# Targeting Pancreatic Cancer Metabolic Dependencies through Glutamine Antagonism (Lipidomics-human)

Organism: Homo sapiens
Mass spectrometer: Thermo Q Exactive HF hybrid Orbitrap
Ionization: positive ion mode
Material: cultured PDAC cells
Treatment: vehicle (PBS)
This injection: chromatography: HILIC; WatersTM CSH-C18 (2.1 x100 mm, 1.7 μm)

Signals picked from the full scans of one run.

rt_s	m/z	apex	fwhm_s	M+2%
245	134.081	5.4e4	22	-
245	174.022	5.4e4	29	-
245	330.948	3.6e4	55	-
247	176.071	1.2e5	42	-
247	312.362	7.4e4	66	-
247	298.096	7.4e4	30	-
247	221.017	4.8e4	25	-
247	296.043	2.6e4	22	-
247	174.055	1.9e4	15	-
248	144.066	8.6e4	68	-
248	145.014	3.3e4	52	-
248	88.091	3.2e4	16	-
248	165.983	2.0e4	18	-
249	181.108	5.4e4	26	-
249	131.108	4.2e4	11	-
254	192.069	6.2e4	43	-
254	152.071	4.3e4	23	-
254	143.154	3.2e4	69	-
255	114.055	9.3e4	20	-
255	121.484	3.8e4	11	-
255	172.108	2.5e4	19	-
255	89.087	2.4e4	16	-
256	304.299	1.3e5	42	-
256	123.080	5.5e4	12	-
256	70.066	5.1e4	23	-
256	202.119	4.6e4	27	-
256	142.098	4.0e4	29	-
258	77.774	2.9e4	29	-
258	132.079	2.7e4	19	-
258	155.070	1.9e4	97	-
259	144.951	3.3e4	22	-
259	121.966	1.9e4	134	-
260	143.082	6.0e4	32	-
260	185.092	3.6e4	24	-
260	127.050	2.9e4	23	-
260	89.087	2.0e4	23	-
262	123.031	1.0e5	8	-
262	97.077	1.0e5	215	-
262	87.100	5.5e4	103	-
262	121.527	4.4e4	12	-
